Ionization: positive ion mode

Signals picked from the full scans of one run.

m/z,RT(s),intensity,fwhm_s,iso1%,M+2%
679.695,1059,2.1e1,3,-,-
810.858,1059,1.6e1,5,-,-
1091.753,1059,1.3e1,3,-,-
1221.747,1060,4.7e1,9,-,-
577.540,1060,3.3e1,5,-,-
546.506,1060,2.8e1,4,-,-
584.612,1060,2.3e1,4,-,-
1482.669,1060,1.9e1,4,-,-
1246.767,1060,5.2e1,9,-,-
1013.829,1060,5.2e1,11,-,-
609.465,1060,5.1e1,7,-,-
1314.756,1060,4.7e1,7,-,-
771.850,1060,3.0e1,7,-,-
668.609,1060,2.6e1,7,-,-
977.776,1060,2.5e1,5,-,-
585.509,1060,2.3e1,4,-,-
1000.739,1060,1.6e1,4,-,-
1518.740,1061,3.4e1,2,-,-
714.682,1061,2.0e1,3,-,-
521.486,1061,1.7e1,3,-,-
1006.760,1061,5.1e1,5,-,-
605.581,1061,3.4e1,8,-,-
560.518,1061,3.2e1,10,-,-
553.549,1061,3.2e1,7,-,-
1414.678,1061,2.9e1,5,-,-
712.651,1061,2.4e1,3,-,-
940.797,1061,2.2e1,4,-,-
705.718,1061,2.0e1,6,-,-
1348.714,1061,1.9e1,6,-,-
524.832,1061,1.6e1,6,-,-
1074.750,1062,4.7e1,8,-,-
1022.644,1062,3.8e1,5,-,-
567.890,1062,3.1e1,4,-,-
1450.724,1062,3.1e1,8,-,-
598.630,1062,2.8e1,4,-,-
1249.729,1062,2.7e1,4,-,-
561.509,1062,2.6e1,4,-,-
601.540,1062,2.2e1,4,-,-
796.780,1062,1.9e1,5,-,-
1158.723,1062,1.5e1,5,-,-
674.662,1062,5.2e1,8,-,-
576.541,1062,5.0e1,5,-,-
1081.807,1062,4.7e1,11,-,-
938.753,1062,4.4e1,2,-,-
614.551,1062,3.8e1,4,-,-
1346.705,1062,3.5e1,5,-,-
522.495,1062,3.1e1,9,-,-
1285.790,1062,2.6e1,6,-,-
954.768,1062,2.5e1,6,-,-
599.519,1062,2.5e1,4,-,-
1058.760,1062,2.4e1,8,-,-
499.905,1062,2.4e1,7,-,-
828.828,1062,1.5e1,8,-,-
589.539,1063,3.7e1,5,-,-
1382.732,1063,3.6e1,5,-,-
686.666,1063,3.5e1,4,-,-
446.886,1063,2.5e1,7,-,-
667.688,1063,2.4e1,6,-,-
592.812,1063,1.9e1,3,-,-
145.984,1063,1.6e1,5,-,-
676.667,1063,5.2e1,12,-,-
628.567,1063,4.1e1,3,-,-
1518.705,1063,2.8e1,3,-,-
710.649,1063,2.1e1,8,-,-
727.686,1063,1.7e1,5,-,-
1008.787,1063,1.6e1,3,-,-
600.540,1064,3.5e1,5,-,-
510.505,1064,3.4e1,11,-,-
1142.740,1064,3.4e1,4,-,-
1149.801,1064,3.1e1,10,-,-
909.803,1064,3.0e1,6,-,-
651.666,1064,2.9e1,4,-,-
822.971,1064,2.1e1,5,-,-
1654.721,1064,2.1e1,6,-,-
1006.750,1064,4.7e1,5,-,-
621.601,1064,4.2e1,6,-,-
546.494,1064,3.2e1,4,-,-
534.500,1064,3.1e1,6,-,-
215.126,1064,2.8e1,5,-,-
1126.774,1064,1.9e1,5,-,-
1385.698,1064,1.7e1,5,-,-
990.796,1064,1.7e1,4,-,-
554.566,1065,4.7e1,5,-,-
615.559,1065,3.5e1,4,-,-
663.660,1065,3.4e1,5,-,-
977.791,1065,2.8e1,5,-,-
703.870,1065,2.7e1,9,-,-
645.615,1065,2.5e1,5,-,-
1106.710,1065,2.2e1,3,-,-
688.665,1065,4.6e1,4,-,-
630.587,1065,4.6e1,5,-,-
666.688,1065,4.4e1,3,-,-
595.594,1065,4.2e1,15,-,-
704.695,1065,4.2e1,7,-,-
663.647,1065,4.2e1,6,-,-
242.930,1065,2.6e1,4,-,-
496.483,1065,2.5e1,11,-,-
1113.733,1065,2.1e1,3,-,-
771.863,1065,2.0e1,4,-,-
975.810,1065,2.0e1,5,-,-
841.801,1065,1.9e1,3,-,-
582.872,1065,1.6e1,3,-,-
690.693,1066,5.0e1,8,-,-
694.710,1066,4.5e1,5,-,-
588.543,1066,3.9e1,7,-,-
441.309,1066,3.9e1,6,-,-
714.685,1066,3.8e1,3,-,-
589.546,1066,3.2e1,3,-,-
700.668,1066,3.2e1,8,-,-
575.532,1066,2.8e1,12,-,-
726.692,1066,2.0e1,3,-,-
633.609,1066,4.3e1,3,-,-
548.523,1066,4.3e1,14,-,-
563.520,1066,3.7e1,4,-,-
639.662,1066,2.5e1,4,-,-
773.792,1066,2.0e1,3,-,-
508.936,1066,1.8e1,6,-,-
730.716,1067,2.5e1,2,-,-
591.558,1068,3.9e1,11,-,-
567.569,1068,3.4e1,3,-,-
661.642,1068,2.9e1,5,-,-
506.463,1068,2.1e1,7,-,-
803.794,1068,1.8e1,4,-,-
626.641,1068,2.7e1,4,-,-
625.660,1069,2.7e1,4,-,-
101.009,1069,2.5e1,3,-,-
183.963,1070,5.2e1,4,-,-
102.507,1070,5.1e1,2,-,-
215.892,1070,2.8e1,6,-,-
224.985,1070,2.0e1,5,-,-
112.963,1070,4.8e1,4,-,-
475.724,1070,2.6e1,4,-,-
403.813,1070,2.4e1,5,-,-
359.807,1070,2.1e1,4,-,-
163.995,1070,2.0e1,4,-,-
255.910,1070,1.8e1,2,-,-
139.471,1071,1.9e1,5,-,-
117.937,1072,1.9e1,2,-,-
616.653,1072,1.3e1,5,-,-
113.014,1072,1.9e1,5,-,-
534.647,1072,1.5e1,3,-,-
530.655,1072,1.5e1,4,-,-
372.811,1072,1.5e1,4,-,-
167.988,1072,1.3e1,10,-,-
458.740,1073,3.8e1,4,-,-
286.887,1073,3.7e1,4,-,-
342.815,1073,3.7e1,4,-,-
314.814,1073,3.5e1,3,-,-
429.738,1073,2.6e1,5,-,-
356.823,1073,2.3e1,4,-,-
398.736,1073,2.2e1,2,-,-
312.811,1073,3.5e1,3,-,-
546.644,1073,2.5e1,4,-,-
343.807,1073,1.9e1,4,-,-
360.801,1073,1.7e1,5,-,-
487.740,1074,2.5e1,3,-,-
133.931,1074,2.4e1,3,-,-
427.754,1074,2.0e1,5,-,-
211.894,1074,2.0e1,5,-,-
252.925,1074,1.1e1,4,-,-
434.714,1074,2.5e1,6,-,-
158.009,1074,1.4e1,4,-,-
139.964,1075,2.9e1,3,-,-
391.790,1075,2.6e1,3,-,-
163.990,1075,2.2e1,5,-,-
127.971,1075,2.1e1,6,-,-
166.983,1075,9.9e0,4,-,-
270.890,1075,3.9e1,4,-,-
141.000,1075,1.3e1,12,-,-
244.889,1075,1.1e1,3,-,-
126.964,1076,3.6e1,9,-,-
408.789,1076,3.4e1,5,-,-
262.862,1076,2.4e1,5,-,-
110.519,1076,3.3e1,11,-,-
494.805,1076,2.8e1,2,-,-
276.897,1076,2.5e1,3,-,-
117.936,1076,2.4e1,3,-,-
256.892,1076,2.2e1,5,-,-
127.458,1076,1.5e1,3,-,-
130.007,1076,1.1e1,5,-,-
124.961,1077,2.4e1,3,-,-
572.697,1077,1.5e1,4,-,-
263.866,1077,2.4e1,4,-,-
153.952,1077,2.4e1,4,-,-
146.976,1077,1.7e1,7,-,-
275.888,1078,4.6e1,6,-,-
109.021,1078,1.5e1,8,-,-
111.517,1078,1.2e1,7,-,-
459.755,1078,1.2e1,4,-,-
185.918,1078,2.4e1,13,-,-
149.956,1079,3.3e1,6,-,-
350.869,1079,3.1e1,9,-,-
235.948,1079,2.0e1,5,-,-
153.004,1079,1.8e1,6,-,-
412.760,1079,1.5e1,3,-,-
724.574,1079,1.0e1,6,-,-
482.789,1079,1.0e1,6,-,-
455.764,1079,2.4e1,8,-,-
420.778,1079,1.2e1,7,-,-
231.904,1079,1.0e1,5,-,-
